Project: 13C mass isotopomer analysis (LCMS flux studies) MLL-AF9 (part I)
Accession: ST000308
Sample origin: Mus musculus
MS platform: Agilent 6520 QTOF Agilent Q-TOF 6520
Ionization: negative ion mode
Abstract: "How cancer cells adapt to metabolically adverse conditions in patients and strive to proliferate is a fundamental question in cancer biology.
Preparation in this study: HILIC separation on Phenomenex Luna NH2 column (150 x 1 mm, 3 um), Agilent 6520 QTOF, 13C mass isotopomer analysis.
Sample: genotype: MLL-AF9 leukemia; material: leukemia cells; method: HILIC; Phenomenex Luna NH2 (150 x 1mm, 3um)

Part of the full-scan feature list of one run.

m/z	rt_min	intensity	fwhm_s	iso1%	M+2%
466.326	3.06	2.0e4	13	31	9
327.233	3.08	1.3e4	12	-	-
795.517	3.13	2.4e4	23	50	-
329.256	3.13	7.1e3	8	-	-
307.263	3.16	1.6e4	12	25	-
309.278	3.16	9.2e3	12	23	-
303.232	3.18	4.0e4	12	22	-
363.325	3.18	1.4e4	13	29	-
305.246	3.18	7.5e3	11	24	-
299.258	3.18	7.3e3	14	23	-
745.503	3.19	8.5e4	18	43	13
719.486	3.19	2.5e4	17	40	15
207.138	3.19	8.8e3	12	15	-
399.308	3.19	7.8e3	13	29	-
373.295	3.21	3.6e4	15	28	5
283.264	3.23	8.5e5	13	19	2
281.248	3.23	1.4e5	12	19	-
311.294	3.24	1.2e4	14	23	-
379.251	3.24	8.0e3	13	30	15
319.239	3.24	6.8e3	13	23	37
279.232	3.26	4.5e4	13	21	-
269.248	3.28	1.3e4	14	21	-
351.220	3.28	5.9e3	14	24	-
771.518	3.29	7.6e4	18	45	-
255.233	3.31	6.3e5	14	17	2
278.054	3.33	7.2e3	32	-	-
253.217	3.34	2.9e4	15	21	-
797.534	3.36	1.7e4	26	54	-
365.341	3.38	1.9e4	17	29	7
473.383	3.38	8.3e3	35	42	-
241.216	3.39	1.5e4	16	20	-
727.546	3.41	6.1e3	106	-	-
449.339	3.43	2.3e4	38	31	38
511.302	3.44	1.7e4	17	30	11
555.272	3.44	8.4e3	15	-	-
256.059	3.44	7.0e3	51	-	-
339.325	3.44	6.9e3	21	27	-
227.201	3.46	4.2e4	17	18	3
509.287	3.48	2.3e4	17	27	-
735.522	3.51	6.2e3	34	-	-
822.565	3.53	1.4e4	62	-	-
507.271	3.56	8.3e3	19	30	-
824.572	3.56	7.4e3	48	44	-
736.514	3.58	8.2e3	30	68	-
213.184	3.58	7.8e3	18	-	-
483.271	3.59	2.0e4	18	-	-
217.038	3.61	4.6e4	54	-	-
299.258	3.61	1.8e4	20	24	-
219.036	3.63	1.5e4	54	-	-
823.567	3.63	1.0e4	38	-	-
712.469	3.66	2.0e4	27	44	-
215.032	3.68	1.2e4	52	-	-
199.169	3.71	1.3e4	20	15	-
714.477	3.71	8.4e3	34	40	-
719.486	3.76	2.0e4	22	46	-
309.170	3.78	2.0e4	31	21	-
693.470	3.78	7.2e3	20	43	-
762.528	3.81	1.2e4	29	47	-
130.086	3.83	1.4e5	37	7	-
738.485	3.84	3.8e4	28	43	43
293.175	3.84	1.8e4	28	-	-
721.499	3.84	1.1e4	25	42	-
747.517	3.86	3.9e4	26	46	14
773.533	3.88	7.7e4	25	45	13
741.488	3.88	6.7e3	30	-	-
788.538	3.94	1.1e4	27	49	-
764.502	3.99	3.8e4	25	46	45
171.138	4.08	6.5e3	30	15	-
790.518	4.14	9.1e3	71	-	-
367.357	4.18	9.0e3	31	29	6
209.093	4.24	7.2e3	27	-	-
157.122	4.26	2.8e4	28	12	-
479.173	4.34	6.1e3	54	-	-
285.098	4.38	1.1e4	59	-	-
465.162	4.39	2.9e4	41	-	-
599.231	4.41	1.6e4	56	-	-
405.155	4.43	5.6e4	51	34	13
289.100	4.46	2.1e4	30	18	8
525.142	4.46	1.0e4	43	41	-
600.233	4.46	8.0e3	55	50	-
369.067	4.46	6.9e3	29	-	-
192.048	4.48	1.0e5	30	13	6
333.090	4.49	8.2e4	30	20	7
466.160	4.53	1.0e4	33	-	-
271.102	4.53	7.5e3	53	-	-
143.107	4.58	8.4e3	33	-	-
129.055	4.59	1.4e4	30	-	-
164.071	4.69	4.1e4	25	12	-
116.071	4.73	1.3e4	41	-	-
491.340	4.78	7.9e3	46	-	-
203.082	4.88	1.2e4	21	-	-
619.288	4.88	8.1e3	37	35	-
883.535	4.93	4.3e4	40	-	-
857.519	4.99	5.3e4	39	51	-
884.538	4.99	2.3e4	40	-	-
597.303	5.04	1.2e4	39	34	-
747.518	5.06	9.5e4	47	45	-
148.043	5.08	7.1e3	34	-	-
807.503	5.11	3.5e4	40	46	17
182.012	5.16	7.7e3	45	-	-
833.519	5.18	6.2e4	40	49	-
599.319	5.18	4.9e4	36	30	8
571.288	5.18	1.0e4	47	-	-
749.527	5.21	1.5e4	60	43	22
721.502	5.21	8.8e3	56	-	-
859.533	5.23	2.8e4	50	47	-
228.080	5.26	8.7e3	32	14	-
169.006	5.28	6.4e3	30	-	-
125.017	5.31	1.3e4	32	9	-
215.032	5.31	1.1e4	51	-	-
179.055	5.31	6.6e3	58	-	-
774.537	5.33	1.3e4	46	-	-
869.555	5.36	1.3e4	41	-	-
843.541	5.36	9.9e3	49	-	-
687.547	5.36	9.8e3	48	-	-
737.537	5.39	9.5e4	51	-	-
761.579	5.39	2.5e4	48	48	-
773.534	5.41	2.6e4	48	-	-
870.559	5.43	7.0e3	44	-	-
217.030	5.43	5.9e3	49	-	-
738.539	5.44	4.0e4	52	-	-
735.537	5.46	3.8e4	63	-	-
135.030	5.48	6.5e4	29	-	-
775.548	5.48	1.6e4	53	-	-
477.370	5.48	9.0e3	42	-	-
739.541	5.49	4.3e4	55	-	-
734.534	5.54	8.5e4	62	-	-
736.535	5.54	4.2e4	78	-	-
763.589	5.54	7.0e3	63	-	-
114.055	5.61	3.0e4	39	-	-
776.549	5.64	8.0e3	66	-	-
596.477	5.64	5.9e3	39	-	-
741.532	5.73	1.3e4	65	-	-
740.525	5.86	2.5e4	73	-	-
715.434	5.88	1.8e4	36	46	48
764.552	5.89	8.0e3	54	49	-
742.518	5.96	9.9e3	56	40	-
909.550	5.96	8.0e3	52	57	-
208.065	6.01	7.2e3	24	13	-
716.518	6.16	7.0e3	59	-	-
766.516	6.21	7.9e4	58	45	44
791.563	6.21	1.4e4	61	-	-
790.560	6.28	2.8e4	62	-	-
242.175	6.36	1.2e4	22	16	-
130.050	6.48	3.9e4	52	7	-
192.065	6.51	8.3e3	20	18	-
267.072	6.58	6.8e4	48	15	-
303.049	6.61	9.4e3	47	-	-
135.031	6.68	7.2e3	51	-	-
795.533	6.79	1.3e4	63	31	-
465.168	6.84	8.3e3	75	38	17
816.569	6.86	3.4e4	74	50	-
405.155	6.88	1.6e4	85	35	14
792.532	6.93	7.1e4	63	46	44
190.053	7.03	1.1e4	12	10	11
818.552	7.04	1.9e4	91	50	-
175.042	7.06	7.0e3	337	-	-
166.017	7.11	1.5e4	14	-	-
820.550	7.14	7.4e3	91	-	-
242.079	7.21	1.7e4	59	11	-
292.071	7.21	1.4e4	62	12	39
842.578	7.23	7.9e3	102	55	29
180.065	7.28	2.4e4	40	12	-
316.116	7.31	7.6e3	38	-	-
881.569	7.33	1.9e4	35	51	-
381.109	7.38	2.5e4	32	-	-
907.585	7.39	6.6e3	35	57	-
125.009	7.44	2.8e4	24	-	-
126.003	7.48	4.0e4	25	4	-
521.032	7.48	7.4e3	19	18	24
124.007	7.49	8.0e5	24	-	-
499.050	7.49	2.4e4	16	16	-
749.080	7.49	7.8e3	14	28	33
624.065	7.49	6.6e3	15	25	31
249.021	7.51	3.3e4	21	7	11
271.003	7.51	2.5e4	25	8	-
885.551	7.91	1.7e5	68	50	21
861.550	7.96	9.5e4	81	-	-
863.557	7.96	1.6e4	82	28	-
837.541	7.96	1.4e4	84	-	-
835.534	8.01	8.2e4	81	47	-
862.554	8.01	4.7e4	79	-	-
809.518	8.01	1.5e4	89	-	-
782.501	8.06	1.3e4	37	45	-
659.547	8.08	8.8e3	68	-	-
752.538	8.09	1.5e4	87	-	-
888.590	8.09	1.3e4	118	-	-
754.534	8.13	7.8e3	82	-	-
803.574	8.14	6.8e3	132	-	-
578.498	8.14	6.6e3	72	-	-
572.481	8.18	4.2e5	74	37	39
775.549	8.19	3.6e4	79	53	-
802.571	8.19	1.4e4	139	-	-
676.458	8.19	7.7e3	76	-	-
367.243	8.19	7.3e3	212	-	-
732.481	8.24	2.2e4	33	46	-
784.512	8.24	1.0e4	51	-	-
828.579	8.24	6.1e3	119	52	-
753.541	8.26	7.1e3	83	-	-
118.050	8.28	2.5e4	29	-	-
983.567	8.28	1.4e4	23	66	55
933.551	8.28	9.1e3	25	60	43
300.038	8.29	1.1e5	16	11	6
216.067	8.29	1.6e4	19	19	-
959.567	8.29	1.1e4	27	55	41
873.569	8.31	6.0e3	28	51	37
758.497	8.33	3.0e4	43	47	-
634.521	8.33	6.3e3	32	47	34
298.988	8.36	9.8e3	19	-	-
221.011	8.38	2.5e4	26	15	-
223.017	8.38	1.2e4	28	16	18
189.047	8.53	3.0e4	22	12	14
188.048	8.54	1.4e4	21	-	-
187.041	8.56	6.5e4	22	-	-
186.044	8.56	1.5e4	23	-	-
147.065	8.78	7.6e3	35	-	-
109.040	8.83	6.7e3	33	11	-
145.061	8.84	8.2e5	35	7	-
524.298	8.84	5.1e4	15	28	6
127.050	8.86	6.8e4	35	-	-
203.020	8.86	1.2e4	37	-	-
739.512	8.94	7.0e3	150	-	-
218.102	9.08	3.1e4	46	-	-
746.512	9.14	8.3e3	132	-	-
834.529	9.21	2.0e4	81	-	-
496.267	9.26	6.2e3	15	-	-
780.549	9.29	1.1e4	132	43	-
778.552	9.38	2.5e4	113	47	-
129.038	9.38	1.4e4	45	-	-
764.526	9.38	7.1e3	134	-	-
838.398	9.39	1.9e4	59	47	-
325.032	9.39	9.5e3	213	-	-
804.566	9.44	9.4e3	170	-	-
113.035	9.51	3.2e4	26	-	-
128.035	9.53	2.2e5	44	-	-
131.046	9.56	1.7e5	26	6	-
114.020	9.57	2.3e4	24	-	-
146.049	9.59	6.8e3	16	-	-
738.508	9.71	1.4e4	151	-	-
146.046	9.86	8.1e3	27	-	-
154.061	9.87	2.8e4	40	-	-
192.033	9.94	2.1e4	48	-	-
714.507	9.94	7.6e3	115	-	-
219.092	10.02	7.2e3	50	-	-
217.082	10.09	2.9e4	50	-	-
173.056	10.11	7.7e3	51	-	-
203.066	10.12	1.2e4	49	11	11
187.071	10.14	1.9e4	53	-	-
214.047	10.17	6.6e4	19	8	-
249.032	10.19	6.5e3	224	-	-
247.040	10.27	1.2e4	171	14	-
810.528	10.36	1.2e4	75	53	-
760.512	10.46	7.6e3	70	-	-
135.029	10.59	2.4e4	59	-	-
268.800	11.12	1.2e4	46	-	-
245.042	11.16	9.9e3	22	-	-
59.014	11.16	8.8e3	62	-	-
92.927	11.16	7.0e3	51	-	-
141.016	11.19	3.6e4	60	-	-
266.802	11.19	8.2e3	44	-	-
270.797	11.24	8.6e3	43	-	-
151.025	11.47	6.5e4	24	8	-
245.042	11.72	4.1e4	8	8	-
195.050	11.84	5.3e4	9	8	3
286.911	11.84	7.6e3	90	-	-
232.923	11.86	2.4e4	89	-	-
257.923	11.96	5.9e3	141	-	-
308.098	11.99	2.2e4	9	13	14
195.049	12.11	2.3e4	10	-	-
290.086	12.11	1.4e4	7	17	-
330.918	12.21	7.4e3	154	-	-
312.907	12.26	8.2e3	100	-	-
258.920	12.27	2.4e4	144	-	-
283.067	12.42	1.2e4	9	17	-
287.051	12.44	1.9e4	8	-	-
111.019	12.44	9.1e3	10	11	-
786.528	12.51	6.3e3	303	-	-
193.034	12.54	2.1e4	8	10	10
173.103	12.61	4.0e4	38	-	-
217.002	12.64	9.3e3	218	-	-
131.081	12.66	8.0e3	39	-	-
167.020	12.69	1.9e5	8	7	1
124.014	12.69	1.3e4	8	6	-
333.059	12.79	9.9e3	8	-	-
208.933	12.81	1.2e4	85	14	-
154.946	12.84	6.7e3	85	-	-
172.957	12.86	1.4e4	81	-	-
336.897	12.86	7.9e3	54	-	-
205.953	12.99	7.1e3	8	-	-
132.029	13.01	3.5e5	8	5	4
287.049	13.01	3.9e4	6	11	11
115.003	13.01	2.3e4	9	-	-
189.986	13.01	1.2e4	9	-	-
114.019	13.01	9.2e3	9	-	-
88.041	13.01	8.9e3	9	-	-
71.014	13.01	5.9e3	8	-	-
301.064	13.07	2.6e4	7	12	-
146.045	13.14	1.1e6	11	7	5
128.034	13.14	1.6e5	11	7	5
315.079	13.14	6.0e4	9	15	13
331.047	13.14	2.0e4	9	18	13
168.027	13.14	1.8e4	12	-	-
337.060	13.14	1.4e4	9	15	15
102.055	13.16	1.1e4	10	-	-
353.028	13.16	8.7e3	11	13	13
204.003	13.17	2.9e4	13	8	39
219.969	13.21	7.9e3	15	-	-
441.131	13.31	2.2e4	75	-	-
519.109	13.32	8.9e3	74	43	55
325.031	13.36	6.7e3	74	-	-
443.129	13.39	1.0e4	75	29	-
540.053	13.42	3.6e4	9	23	9
523.076	13.47	3.2e4	9	18	36
247.040	13.47	8.9e3	78	-	-
473.082	13.47	7.2e3	9	25	6
257.924	13.79	6.3e3	58	-	-
210.931	13.82	6.6e3	56	-	-
208.933	13.87	1.5e4	55	-	-
232.923	13.89	2.1e4	45	-	-
903.463	13.92	7.5e3	29	102	-
128.893	13.94	6.4e3	7	-	-
336.897	13.96	8.8e3	42	-	-
286.911	13.96	6.3e3	46	-	-
154.946	13.97	8.5e3	55	-	-
172.957	14.02	1.6e4	56	-	-
130.888	14.04	7.5e3	31	-	-
128.892	14.09	6.9e3	32	-	-
616.234	14.09	6.7e3	114	-	-
258.920	14.11	2.6e4	58	-	-
312.907	14.11	8.5e3	54	29	-
330.918	14.12	7.5e3	58	-	-
445.052	14.21	4.4e4	7	14	5
271.104	14.22	6.6e3	8	-	-
289.114	14.24	5.0e4	8	14	5
249.052	14.26	1.9e4	14	13	7
258.038	14.29	6.7e3	6	-	-
242.078	14.31	7.3e3	25	14	-
220.031	14.31	6.1e3	12	-	-
168.042	14.32	6.2e4	15	5	-
218.034	14.34	1.6e4	15	-	-
442.133	14.39	7.4e3	75	-	-
409.234	14.44	1.3e4	9	25	14
467.276	14.44	7.6e3	11	29	-
311.185	14.46	5.2e4	7	19	3
395.255	14.49	2.1e4	8	21	9
984.464	14.49	1.4e4	8	51	18
491.727	14.49	8.0e3	8	51	-
824.380	14.51	1.1e5	8	42	11
854.390	14.52	1.5e4	9	44	15
379.999	14.52	7.9e3	17	17	42
143.045	14.54	2.0e4	15	9	-
228.098	14.54	1.1e4	16	-	-
651.108	14.54	9.7e3	11	31	23
177.033	14.54	7.2e3	15	-	-
344.031	14.54	6.6e3	14	-	-
366.038	14.54	6.2e3	13	22	-
306.076	14.56	1.8e6	14	13	6
272.088	14.56	7.9e4	14	14	-
328.057	14.56	4.1e4	16	15	9
635.139	14.56	1.9e4	11	33	21
128.035	14.56	1.5e4	15	7	-
288.065	14.56	1.1e4	16	21	-
254.077	14.56	1.0e4	15	21	-
260.088	14.56	7.6e3	16	-	-
160.006	14.56	6.1e3	16	12	-
140.011	14.64	9.2e3	14	-	-
615.263	14.66	6.9e3	8	-	-
274.086	14.71	8.6e3	10	-	-
353.048	14.72	4.6e4	7	-	-
354.052	14.72	2.2e4	12	24	29
454.110	14.74	3.2e4	11	25	14
318.075	14.79	3.3e4	19	19	-
243.157	14.79	8.3e3	9	14	-
319.084	14.79	6.6e3	9	-	-
245.112	14.81	1.9e4	9	-	-
229.134	14.81	1.2e4	8	19	-
293.113	14.82	8.2e3	7	22	-
231.097	14.84	9.6e3	7	-	-
227.091	14.87	7.1e3	6	-	-
217.081	14.87	7.1e3	6	-	-
171.040	14.87	5.9e3	7	-	-
203.066	14.89	8.9e3	6	-	-
247.040	14.89	7.8e3	31	-	-
251.058	14.89	5.9e3	9	12	-
257.077	14.94	1.4e4	7	-	-
275.089	14.94	6.1e3	6	-	-
247.090	14.96	6.3e3	8	-	-
231.062	14.97	2.3e4	6	14	-
243.061	14.97	1.9e4	6	15	-
188.055	14.99	5.5e4	7	14	4
261.072	14.99	1.5e4	9	15	-
144.065	14.99	6.9e3	7	-	-
218.066	15.01	8.4e4	8	12	6
187.095	15.02	7.8e3	5	-	-
174.040	15.04	1.8e5	7	9	2
130.050	15.04	4.3e4	6	-	-
422.155	15.04	9.4e3	7	-	-
452.166	15.04	8.9e3	8	24	-
88.040	15.04	6.0e3	6	-	-
161.044	15.06	2.4e4	7	9	5
